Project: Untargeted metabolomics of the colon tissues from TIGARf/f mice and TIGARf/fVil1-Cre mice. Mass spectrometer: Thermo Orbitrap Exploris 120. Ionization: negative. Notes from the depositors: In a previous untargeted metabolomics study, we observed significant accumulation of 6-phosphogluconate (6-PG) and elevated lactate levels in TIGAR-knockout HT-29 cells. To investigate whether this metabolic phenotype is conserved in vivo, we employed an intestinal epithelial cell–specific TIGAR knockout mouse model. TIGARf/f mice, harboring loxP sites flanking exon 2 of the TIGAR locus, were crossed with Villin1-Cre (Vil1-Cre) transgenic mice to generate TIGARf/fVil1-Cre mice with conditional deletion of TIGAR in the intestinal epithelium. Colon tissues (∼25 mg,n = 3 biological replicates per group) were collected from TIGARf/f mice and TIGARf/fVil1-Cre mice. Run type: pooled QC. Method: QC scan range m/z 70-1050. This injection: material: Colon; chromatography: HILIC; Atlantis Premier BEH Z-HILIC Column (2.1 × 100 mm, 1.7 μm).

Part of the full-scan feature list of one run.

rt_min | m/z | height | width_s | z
4.94 | 659.9711 | 8.7e4 | 38 | -
4.94 | 487.9770 | 2.9e4 | 22 | -
4.94 | 692.9602 | 2.6e4 | 33 | -
4.94 | 285.0260 | 2.3e4 | 4 | -
4.95 | 93.0206 | 2.2e5 | 8 | -
4.95 | 131.0826 | 7.7e4 | 3 | -
4.95 | 174.0884 | 6.6e4 | 3 | -
4.95 | 365.9555 | 5.9e4 | 24 | -
4.95 | 204.0000 | 4.0e4 | 33 | -
4.95 | 259.0661 | 2.4e4 | 4 | -
4.96 | 444.9844 | 6.1e4 | 38 | -
4.96 | 224.0230 | 4.0e4 | 3 | -
4.96 | 256.0914 | 3.5e4 | 4 | -
4.96 | 391.0036 | 2.6e4 | 11 | -
4.96 | 666.9517 | 2.4e4 | 18 | -
4.96 | 231.9435 | 2.3e4 | 36 | -
4.96 | 378.0971 | 5.5e4 | 3 | -
4.96 | 131.0350 | 4.9e4 | 2 | -
4.96 | 896.9864 | 4.0e4 | 11 | -
4.96 | 405.9740 | 2.9e4 | 30 | -
4.96 | 236.9922 | 2.7e4 | 7 | -
4.96 | 274.9762 | 2.5e4 | 35 | -
4.96 | 383.9830 | 2.3e4 | 27 | -
4.97 | 572.0798 | 1.8e5 | 3 | 1
4.97 | 594.0618 | 5.9e4 | 2 | -
4.97 | 634.0385 | 3.7e4 | 38 | -
4.97 | 580.9423 | 3.0e4 | 22 | -
4.97 | 87.0451 | 2.9e4 | 8 | -
4.97 | 326.1106 | 2.5e4 | 30 | -
4.97 | 878.9610 | 2.4e4 | 25 | -
4.98 | 611.9644 | 3.8e4 | 23 | -
4.99 | 211.8825 | 4.6e4 | 49 | -
4.99 | 474.9779 | 3.9e4 | 37 | -
4.99 | 712.9627 | 3.8e4 | 23 | -
4.99 | 446.9815 | 2.4e4 | 20 | -
5.00 | 411.9904 | 2.6e4 | 22 | -
5.00 | 633.0351 | 1.6e5 | 39 | -
5.00 | 392.9750 | 7.4e4 | 39 | -
5.00 | 146.9582 | 3.2e4 | 12 | -
5.00 | 553.9234 | 2.6e4 | 30 | -
5.00 | 511.9387 | 2.5e4 | 33 | -
5.01 | 116.9724 | 2.2e5 | 2 | -
5.01 | 472.0033 | 1.2e5 | 39 | -
5.01 | 903.0049 | 3.6e4 | 34 | -
5.01 | 470.9954 | 2.4e4 | 16 | -
5.02 | 532.0121 | 3.2e4 | 11 | -
5.03 | 740.0035 | 3.8e4 | 5 | -
5.03 | 91.0299 | 2.8e4 | 4 | -
5.03 | 426.9611 | 2.7e4 | 36 | -
5.04 | 165.0669 | 2.3e4 | 27 | -
5.05 | 378.0542 | 1.2e5 | 2 | -
5.05 | 140.0118 | 1.0e5 | 2 | -
5.05 | 400.0363 | 7.4e4 | 3 | -
5.05 | 545.0374 | 6.3e4 | 2 | -
5.05 | 152.9958 | 6.2e4 | 3 | -
5.05 | 78.9590 | 5.3e4 | 3 | -
5.05 | 812.0297 | 5.2e4 | 3 | -
5.05 | 420.9863 | 4.7e4 | 2 | -
5.05 | 482.0396 | 3.9e4 | 2 | -
5.05 | 627.0394 | 3.3e4 | 2 | -
5.05 | 142.0509 | 3.1e4 | 20 | -
5.05 | 146.9582 | 2.8e4 | 15 | -
5.05 | 894.0317 | 2.8e4 | 3 | -
5.05 | 378.0406 | 2.4e4 | 2 | -
5.05 | 709.0424 | 2.3e4 | 2 | -
5.06 | 128.0353 | 2.1e5 | 22 | -
5.06 | 460.0584 | 1.3e5 | 2 | -
5.06 | 542.0617 | 1.2e5 | 3 | -
5.06 | 624.0643 | 9.4e4 | 3 | -
5.06 | 272.0072 | 9.3e4 | 2 | -
5.06 | 463.0317 | 5.2e4 | 3 | -
5.06 | 706.0661 | 4.9e4 | 3 | -
5.06 | 236.0304 | 4.4e4 | 2 | -
5.06 | 502.9898 | 4.1e4 | 2 | -
5.06 | 130.9922 | 4.1e4 | 12 | -
5.06 | 828.0010 | 3.8e4 | 2 | -
5.06 | 584.9934 | 3.0e4 | 2 | -
5.06 | 518.0161 | 2.7e4 | 2 | -
5.06 | 381.0289 | 2.6e4 | 2 | -
5.06 | 640.0367 | 2.6e4 | 2 | -
5.06 | 558.0331 | 2.6e4 | 2 | -
5.07 | 288.1200 | 9.1e4 | 3 | -
5.07 | 505.9637 | 2.6e4 | 2 | -
5.08 | 617.9610 | 2.7e4 | 12 | -
5.08 | 94.9251 | 2.4e4 | 39 | -
5.08 | 606.9407 | 2.3e4 | 15 | -
5.09 | 410.5629 | 6.6e4 | 4 | -
5.09 | 324.0935 | 3.6e4 | 3 | -
5.09 | 228.9690 | 3.5e4 | 37 | -
5.09 | 662.9452 | 3.4e4 | 32 | -
5.10 | 116.9725 | 2.2e5 | 7 | -
5.10 | 836.9761 | 4.1e4 | 8 | -
5.10 | 823.9765 | 2.8e4 | 11 | -
5.10 | 141.0240 | 2.5e4 | 3 | -
5.10 | 672.2358 | 2.4e4 | 2 | -
5.11 | 413.9614 | 4.7e4 | 38 | -
5.11 | 470.0323 | 4.6e4 | 38 | -
5.11 | 201.9500 | 3.0e4 | 7 | -
5.11 | 144.9948 | 2.8e4 | 37 | -
5.11 | 91.0301 | 2.4e4 | 7 | -
5.11 | 774.9633 | 2.3e4 | 11 | -
5.11 | 411.9899 | 2.6e4 | 10 | -
5.11 | 239.0597 | 2.4e4 | 25 | -
5.12 | 550.9485 | 5.7e4 | 14 | -
5.12 | 575.9968 | 3.4e4 | 38 | -
5.12 | 230.9969 | 3.2e4 | 2 | -
5.12 | 286.0030 | 3.0e4 | 31 | -
5.12 | 629.9909 | 2.6e4 | 12 | -
5.12 | 748.9551 | 2.6e4 | 13 | -
5.12 | 666.9522 | 2.4e4 | 12 | -
5.13 | 896.9866 | 2.9e4 | 12 | -
5.13 | 155.9469 | 2.3e4 | 16 | -
5.13 | 680.9579 | 2.2e4 | 5 | -
5.14 | 638.9831 | 3.9e4 | 32 | -
5.14 | 547.9888 | 2.9e4 | 36 | -
5.14 | 778.9930 | 2.9e4 | 17 | -
5.14 | 608.9088 | 2.4e4 | 20 | -
5.15 | 754.9754 | 7.2e4 | 38 | -
5.15 | 799.0077 | 4.1e4 | 12 | 1
5.15 | 429.9928 | 3.4e4 | 23 | -
5.15 | 593.9992 | 3.3e4 | 5 | -
5.15 | 881.0110 | 3.2e4 | 9 | -
5.15 | 708.9369 | 2.4e4 | 13 | -
5.15 | 93.0206 | 2.0e5 | 10 | -
5.15 | 141.0097 | 2.3e4 | 10 | -
5.16 | 610.9576 | 2.4e4 | 10 | -
5.17 | 119.9471 | 2.0e5 | 2 | -
5.17 | 450.0089 | 4.9e4 | 14 | -
5.17 | 339.1993 | 4.5e4 | 15 | -
5.17 | 555.9736 | 2.4e4 | 13 | -
5.17 | 735.9547 | 2.3e4 | 4 | -
5.18 | 359.9532 | 2.6e4 | 16 | -
5.19 | 93.0206 | 2.1e5 | 3 | -
5.19 | 116.9725 | 2.0e5 | 4 | -
5.19 | 760.0547 | 2.7e4 | 9 | -
5.19 | 346.0551 | 2.1e5 | 3 | -
5.19 | 514.0466 | 7.3e4 | 5 | -
5.19 | 413.0356 | 5.6e4 | 4 | -
5.19 | 552.9988 | 5.5e4 | 34 | -
5.19 | 678.0526 | 4.1e4 | 4 | -
5.19 | 267.0721 | 3.4e4 | 6 | -
5.19 | 599.0239 | 3.2e4 | 7 | -
5.19 | 428.0586 | 2.3e4 | 3 | -
5.19 | 364.9606 | 2.3e4 | 9 | -
5.20 | 350.0397 | 1.2e5 | 5 | 1
5.20 | 432.0432 | 9.5e4 | 5 | -
5.20 | 596.0494 | 5.4e4 | 5 | -
5.20 | 272.0887 | 4.8e4 | 4 | -
5.20 | 435.0175 | 4.7e4 | 4 | -
5.20 | 490.0023 | 3.4e4 | 3 | -
5.20 | 532.0435 | 3.0e4 | 3 | -
5.20 | 630.9597 | 2.8e4 | 12 | -
5.20 | 681.0272 | 2.6e4 | 6 | -
5.20 | 301.9806 | 2.5e4 | 12 | -
5.20 | 288.0659 | 2.5e4 | 3 | -
5.21 | 517.0210 | 3.5e4 | 7 | -
5.21 | 450.0402 | 2.5e4 | 4 | -
5.22 | 664.1174 | 7.7e4 | 3 | -
5.22 | 157.9707 | 4.0e4 | 43 | -
5.22 | 465.9858 | 3.7e4 | 30 | -
5.22 | 91.0300 | 2.3e4 | 4 | -
5.23 | 110.9853 | 8.8e4 | 4 | -
5.23 | 542.9830 | 4.0e4 | 4 | -
5.23 | 624.9872 | 3.9e4 | 3 | -
5.23 | 214.9703 | 3.1e4 | 3 | -
5.23 | 463.9532 | 2.4e4 | 3 | -
5.23 | 90.0097 | 2.3e4 | 15 | -
5.23 | 296.9733 | 1.1e5 | 3 | -
5.23 | 378.9758 | 8.7e4 | 3 | -
5.23 | 460.9790 | 5.5e4 | 3 | -
5.23 | 381.9503 | 3.4e4 | 3 | -
5.23 | 299.9479 | 3.1e4 | 4 | -
5.23 | 722.9590 | 2.9e4 | 4 | -
5.23 | 637.0076 | 2.4e4 | 12 | -
5.24 | 219.9775 | 4.6e4 | 39 | -
5.25 | 318.0765 | 8.1e4 | 3 | -
5.25 | 273.8829 | 2.2e4 | 20 | -
5.26 | 732.9807 | 5.6e4 | 39 | -
5.26 | 87.0451 | 2.5e4 | 9 | -
5.27 | 116.9725 | 2.0e5 | 5 | -
5.27 | 161.0455 | 5.5e4 | 17 | -
5.27 | 282.9576 | 2.7e4 | 13 | -
5.27 | 870.0728 | 3.1e4 | 2 | -
5.27 | 250.9758 | 2.5e4 | 44 | -
5.28 | 562.0357 | 1.8e5 | 3 | -
5.28 | 684.0833 | 1.4e5 | 3 | 1
5.28 | 644.0391 | 1.2e5 | 3 | -
5.28 | 747.0788 | 1.2e5 | 2 | 1
5.28 | 806.0789 | 8.7e4 | 2 | 1
5.28 | 724.0760 | 8.6e4 | 3 | -
5.28 | 744.1042 | 8.4e4 | 4 | 1
5.28 | 647.0138 | 5.5e4 | 3 | -
5.28 | 706.0655 | 5.1e4 | 3 | -
5.29 | 660.0454 | 5.7e4 | 7 | -
5.29 | 720.0582 | 4.9e4 | 3 | -
5.29 | 73.5673 | 2.3e4 | 3 | -
5.30 | 496.0397 | 1.4e5 | 5 | -
5.30 | 578.0433 | 6.6e4 | 5 | -
5.30 | 581.0158 | 6.3e4 | 5 | -
5.30 | 753.0502 | 5.2e4 | 2 | -
